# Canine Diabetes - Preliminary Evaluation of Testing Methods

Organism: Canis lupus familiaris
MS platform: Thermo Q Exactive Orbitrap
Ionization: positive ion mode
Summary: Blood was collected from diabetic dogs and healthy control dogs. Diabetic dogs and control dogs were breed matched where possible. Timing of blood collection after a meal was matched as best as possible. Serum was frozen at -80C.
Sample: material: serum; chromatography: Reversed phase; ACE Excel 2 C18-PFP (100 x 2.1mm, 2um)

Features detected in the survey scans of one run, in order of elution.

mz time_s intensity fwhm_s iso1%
229.974 108 4.1e5 4 -
123.026 108 3.6e5 4 -
84.044 108 3.6e5 6 -
109.028 108 3.5e5 4 -
100.023 108 3.4e5 4 -
111.531 108 3.2e5 4 -
190.082 108 2.9e5 4 -
232.012 108 2.8e5 4 -
120.536 108 2.7e5 4 -
270.999 108 2.7e5 4 -
132.031 108 2.5e5 4 -
214.002 108 2.5e5 4 -
230.045 108 2.1e5 3 -
114.021 108 1.8e5 4 -
125.529 108 1.8e5 5 -
135.036 108 1.8e5 4 -
146.042 108 1.7e5 4 -
252.987 108 1.1e5 3 -
189.087 108 1.1e5 4 -
253.121 108 1.1e5 3 -
146.937 108 8.9e4 56 -
91.018 108 8.3e4 4 -
255.028 108 7.9e4 4 -
131.045 108 7.9e4 38 -
141.978 108 7.8e4 21 -
226.079 108 3.1e5 4 -
106.992 108 1.9e5 50 -
185.030 108 1.6e5 4 -
97.008 108 1.4e5 44 -
161.044 108 1.1e5 63 -
89.060 109 1.6e5 4 -
129.055 110 2.5e5 40 -
188.128 110 1.7e5 5 -
147.065 110 1.6e5 5 -
145.133 110 1.6e5 4 -
122.528 110 1.3e5 4 -
128.019 111 4.2e5 46 -
99.003 111 2.5e5 49 -
195.958 111 1.8e5 23 -
200.972 111 1.1e5 50 -
142.962 111 1.0e5 13 -
110.060 111 1.0e5 5 -
234.946 111 8.8e4 21 -
130.965 112 5.6e5 50 -
134.987 112 2.0e5 49 -
172.943 112 1.7e5 22 -
168.065 113 9.9e5 4 9
148.976 113 7.5e5 50 3
115.028 113 2.5e5 6 -
125.002 113 2.0e5 45 -
150.054 113 2.0e5 3 -
177.123 113 1.9e5 5 -
176.980 113 8.5e4 44 -
210.060 113 5.2e5 5 6
129.018 113 4.2e5 5 -
116.966 113 3.6e5 49 -
145.513 113 3.5e5 5 -
215.016 113 2.5e5 5 11
147.029 113 2.3e5 5 -
175.023 113 1.9e5 3 -
105.003 113 1.9e5 50 -
154.518 113 1.3e5 4 -
157.021 113 1.1e5 4 -
193.034 113 1.0e5 5 -
136.953 114 8.3e5 51 -
126.998 114 2.8e5 49 -
121.072 114 1.9e5 22 -
147.076 114 1.9e5 4 -
187.964 114 8.4e4 55 -
144.961 114 8.3e4 47 -
120.981 115 7.2e5 46 -
164.948 115 1.6e5 52 -
152.997 115 1.5e5 49 -
170.048 116 2.3e5 4 -
135.011 116 2.0e5 4 -
125.506 116 1.7e5 4 -
134.512 116 1.1e5 3 -
153.021 116 9.8e4 4 -
163.965 116 8.0e4 46 -
190.118 117 1.3e5 4 -
175.107 118 2.5e5 4 -
286.121 118 1.1e5 5 -
128.070 118 8.8e5 4 7
171.149 118 1.6e5 63 -
142.962 118 9.9e4 7 -
126.524 118 9.6e4 5 -
220.997 118 9.2e4 4 -
138.043 119 8.2e5 5 -
273.084 119 7.9e5 3 10
205.002 119 5.9e5 6 5
110.022 119 4.1e5 6 -
175.002 119 3.2e5 9 -
118.526 119 2.7e5 6 -
91.510 119 2.7e5 6 -
183.051 119 2.6e5 4 -
121.530 119 2.5e5 6 -
109.076 119 2.3e5 4 -
163.018 119 1.8e5 6 -
177.063 119 1.4e5 4 -
277.024 119 1.3e5 4 -
168.088 119 9.2e4 6 -
158.996 120 9.8e5 6 6
131.519 120 9.6e5 5 -
229.028 120 9.0e5 5 -
142.525 120 8.7e5 5 -
85.028 120 7.5e5 6 5
174.968 120 5.3e5 5 -
177.007 120 4.4e5 6 -
182.012 120 3.9e5 6 -
165.014 120 3.9e5 6 -
140.986 120 3.8e5 6 -
191.013 120 3.7e5 6 -
239.011 120 3.5e5 5 -
173.048 120 3.5e5 4 -
182.977 120 3.2e5 6 -
188.029 120 3.2e5 6 -
199.027 120 3.2e5 4 -
257.981 120 3.0e5 4 -
249.034 120 2.9e5 3 -
195.989 120 2.6e5 6 -
271.016 120 2.5e5 4 -
215.995 120 2.3e5 5 -
200.023 120 2.3e5 6 -
151.033 120 2.3e5 4 -
266.997 120 1.9e5 5 -
258.990 120 1.9e5 5 -
289.022 120 1.6e5 4 -
156.958 120 1.6e5 5 -
227.039 120 1.6e5 5 -
264.999 120 1.6e5 5 -
192.979 120 1.6e5 5 -
80.002 120 1.5e5 5 -
345.049 120 1.5e5 3 -
122.514 120 1.4e5 5 -
186.034 120 1.4e5 6 -
156.033 120 1.4e5 5 -
70.996 120 1.4e5 5 -
256.962 120 1.3e5 6 -
89.007 120 1.2e5 6 -
118.028 120 1.2e5 5 -
140.525 120 1.2e5 3 -
202.963 120 1.2e5 5 -
340.983 120 1.2e5 5 -
120.066 120 1.0e5 6 -
219.966 120 1.0e5 6 -
214.987 120 9.8e4 6 -
217.038 120 9.7e4 3 -
228.017 120 9.4e4 6 -
109.023 120 9.2e4 4 -
160.024 120 9.0e4 6 -
201.007 120 9.0e4 3 -
389.012 120 8.2e4 3 -
189.024 120 7.9e4 5 -
260.990 120 7.9e4 3 -
96.996 120 7.7e4 5 -
152.070 121 3.6e5 5 -
188.128 121 3.1e5 5 -
101.017 121 1.7e5 6 -
123.029 121 1.3e5 5 -
112.525 121 1.2e5 7 -
123.518 121 8.6e4 6 -
171.013 121 7.9e4 6 -
249.109 121 1.2e5 4 -
289.101 122 3.4e5 3 -
176.139 122 1.9e5 5 -
156.069 122 1.8e5 3 -
98.012 122 1.3e5 5 -
139.042 122 1.3e5 4 -
113.071 123 6.5e5 5 -
123.020 123 3.2e5 3 -
161.024 123 3.1e5 4 -
245.033 123 2.6e5 3 -
135.053 123 2.5e5 4 -
283.137 123 1.7e5 3 -
143.533 123 1.7e5 3 -
261.005 123 1.3e5 3 -
116.107 123 1.2e5 8 -
231.044 123 1.1e5 3 -
175.044 124 3.9e5 3 -
104.026 124 1.2e5 8 -
192.068 125 3.8e5 5 -
195.024 125 2.1e5 8 -
221.982 125 9.7e4 7 -
244.997 125 8.6e4 6 -
165.034 125 8.2e4 6 -
143.001 126 6.3e5 6 -
135.536 126 5.1e5 6 -
161.012 126 5.0e5 6 -
262.013 126 4.8e5 4 -
178.048 126 4.2e5 4 -
115.022 126 3.4e5 4 -
345.015 126 2.9e5 5 -
366.060 126 2.8e5 4 -
145.043 126 2.5e5 6 -
277.076 126 2.0e5 4 21
243.083 126 1.9e5 4 -
124.991 126 1.5e5 5 -
249.038 126 1.4e5 6 -
142.938 126 1.3e5 5 -
179.022 126 1.2e5 6 -
119.533 126 1.2e5 5 -
177.086 126 1.1e5 4 -
111.030 126 1.1e5 6 -
395.060 126 1.1e5 4 -
244.009 126 1.0e5 5 -
307.081 126 1.0e5 4 -
265.059 126 8.9e5 4 10
99.020 126 8.4e5 4 -
142.039 126 6.8e5 4 -
367.068 126 6.4e5 4 15
357.065 126 5.2e5 4 20
218.995 126 5.2e5 4 -
337.106 126 5.1e5 4 14
124.530 126 5.1e5 4 -
90.015 126 4.7e5 4 -
203.022 126 3.6e5 4 -
275.047 126 3.5e5 4 -
309.026 126 3.4e5 4 -
122.081 126 3.1e5 4 -
81.009 126 3.1e5 4 -
229.038 126 2.9e5 4 -
226.082 126 2.8e5 4 -
335.118 126 2.3e5 4 25
269.030 126 2.3e5 4 20
228.075 126 2.0e5 4 -
261.025 126 1.9e5 4 -
158.041 126 1.7e5 4 -
200.000 126 1.6e5 6 -
389.042 126 1.5e5 4 -
208.064 126 1.5e5 5 -
373.078 126 1.4e5 4 -
249.081 126 1.4e5 4 -
72.004 126 1.3e5 4 -
304.047 126 1.3e5 4 -
134.031 126 1.3e5 4 -
176.984 126 1.2e5 5 -
285.003 126 1.1e5 4 -
273.024 126 1.1e5 4 -
194.950 126 1.1e5 6 -
147.031 126 1.0e5 4 -
337.043 126 1.0e5 5 -
287.041 126 9.6e4 4 -
258.978 126 9.3e4 7 -
159.076 126 9.1e4 4 -
298.998 126 8.9e4 4 -
169.025 126 8.2e4 6 -
101.523 127 9.7e5 6 -
92.517 127 1.7e5 6 -
153.546 127 1.3e5 4 -
188.091 127 1.0e5 4 -
125.045 127 9.6e4 4 -
211.027 127 8.8e4 4 -
515.209 128 8.0e5 3 -
207.017 128 7.9e5 8 -
280.090 128 7.3e5 4 12
537.191 128 4.7e5 3 -
124.050 128 4.2e5 4 -
184.028 128 3.2e5 8 -
193.028 128 3.2e5 8 -
167.029 128 3.0e5 8 -
166.017 128 2.9e5 8 -
184.992 128 2.6e5 8 -
202.984 128 2.0e5 6 -
246.005 128 1.9e5 7 -
397.169 128 1.6e5 3 -
130.086 128 1.6e5 12 -
221.023 128 1.4e5 7 -
191.040 128 1.2e5 7 -
143.058 128 1.0e5 3 -
203.971 128 9.3e4 6 -
188.035 128 3.9e5 4 -
85.028 128 3.4e5 6 -
97.991 128 2.8e5 9 -
113.533 128 1.7e5 8 -
122.538 128 1.7e5 7 -
230.033 128 1.4e5 8 -
139.018 128 1.2e5 8 -
182.030 128 1.2e5 3 -
211.111 128 1.2e5 3 -
124.041 128 1.0e5 3 -
190.045 128 8.9e4 6 -
248.042 128 8.6e4 4 -
212.987 128 8.0e4 6 -
166.053 129 3.7e5 3 -
485.198 129 2.9e5 2 -
507.180 129 2.7e5 3 -
161.969 129 1.1e5 3 -
455.188 130 5.2e5 3 -
138.052 130 3.9e5 4 -
190.071 130 1.2e5 4 -
100.029 130 9.5e4 3 -
142.086 131 4.5e5 4 -
367.158 131 1.9e5 4 -
176.091 131 1.6e5 6 -
87.093 131 1.5e5 5 -
72.081 131 1.3e5 4 -
137.986 131 1.3e5 8 -
140.961 131 1.2e5 9 -
81.521 132 7.5e5 8 -
216.054 132 7.4e5 6 -
263.196 132 5.1e5 4 -
169.033 132 4.4e5 3 -
176.066 132 3.6e5 5 -
347.148 132 2.0e5 4 -
266.053 132 1.7e5 4 -
126.990 132 1.6e5 8 -
234.064 132 1.5e5 5 -
190.118 132 4.4e5 4 -
232.026 132 3.1e5 6 -
432.237 132 2.9e5 4 -
75.031 132 2.2e5 4 -
98.060 132 1.4e5 6 -
301.142 132 1.4e5 2 -
97.007 132 1.4e5 7 -
83.060 133 8.9e5 17 -
90.055 133 5.5e5 6 -
99.034 134 2.0e5 3 -
123.044 134 1.3e5 50 -
111.039 134 1.3e5 5 -
115.028 134 1.2e5 7 -
127.039 134 4.7e5 9 -
208.064 134 3.5e5 4 -
158.002 134 3.4e5 10 -
97.991 134 2.8e5 10 -
139.018 134 1.7e5 4 -
144.961 134 9.9e4 5 -
101.528 134 9.3e4 8 -
221.092 135 4.0e5 4 -
146.081 135 1.8e5 5 -
135.536 135 1.2e5 6 -
127.112 135 8.0e4 11 -
117.518 136 5.6e5 3 -
108.512 136 5.6e5 3 -
120.020 136 4.8e5 3 -
129.026 136 3.3e5 3 -
174.991 136 2.5e5 5 -
213.979 136 1.5e5 4 -
162.997 136 1.4e5 5 -
218.958 136 1.2e5 3 -
156.980 136 1.2e5 2 -
198.007 136 1.1e5 4 -
181.009 136 1.0e5 3 -
198.097 136 1.0e5 13 -
73.028 136 7.8e4 6 -
261.028 137 4.6e5 4 -
119.034 137 3.2e5 5 -
151.531 137 3.1e5 4 -
186.112 137 2.6e5 5 -
88.039 137 2.1e5 8 -
141.016 137 2.1e5 4 -
131.018 137 1.9e5 4 -
202.985 137 1.8e5 6 -
105.037 137 1.5e5 5 -
277.000 137 1.2e5 4 -
112.039 137 8.4e4 13 -
183.041 137 7.0e5 3 12
152.032 137 5.0e5 9 -
193.028 137 2.8e5 7 -
84.081 137 2.4e5 6 -
166.017 137 2.2e5 9 -
113.533 137 1.6e5 9 -
84.044 137 1.5e5 14 -
174.036 137 1.5e5 3 -
140.525 137 1.4e5 3 -
111.044 137 1.2e5 14 -
142.962 137 1.0e5 9 -
153.546 138 9.2e5 4 -
233.059 138 8.4e5 4 -
145.043 138 7.0e5 6 -
122.538 138 4.9e5 7 -
167.029 138 4.6e5 6 -
265.059 138 4.4e5 4 -
230.033 138 4.1e5 6 8
184.028 138 3.4e5 7 -
142.540 138 3.2e5 4 -
202.038 138 2.9e5 6 -
200.000 138 2.9e5 6 -
246.005 138 2.7e5 6 -
111.030 138 2.6e5 6 -
119.534 138 2.5e5 6 -
167.046 138 2.5e5 4 -
173.029 138 2.2e5 6 -
271.029 138 2.1e5 4 -
195.024 138 2.0e5 6 -
357.065 138 1.9e5 4 -
235.012 138 1.8e5 6 -
165.034 138 1.8e5 6 -
81.009 138 1.8e5 6 -
90.015 138 1.7e5 4 -
203.003 138 1.4e5 7 -
72.004 138 1.3e5 4 -
269.030 138 1.2e5 4 -
131.041 138 1.2e5 6 -
222.990 138 1.2e5 5 -
210.989 138 1.2e5 5 -
173.017 138 1.1e5 5 -
223.524 138 1.1e5 4 -
229.038 138 1.1e5 4 -
279.064 138 1.1e5 4 -
108.042 138 1.0e5 8 -
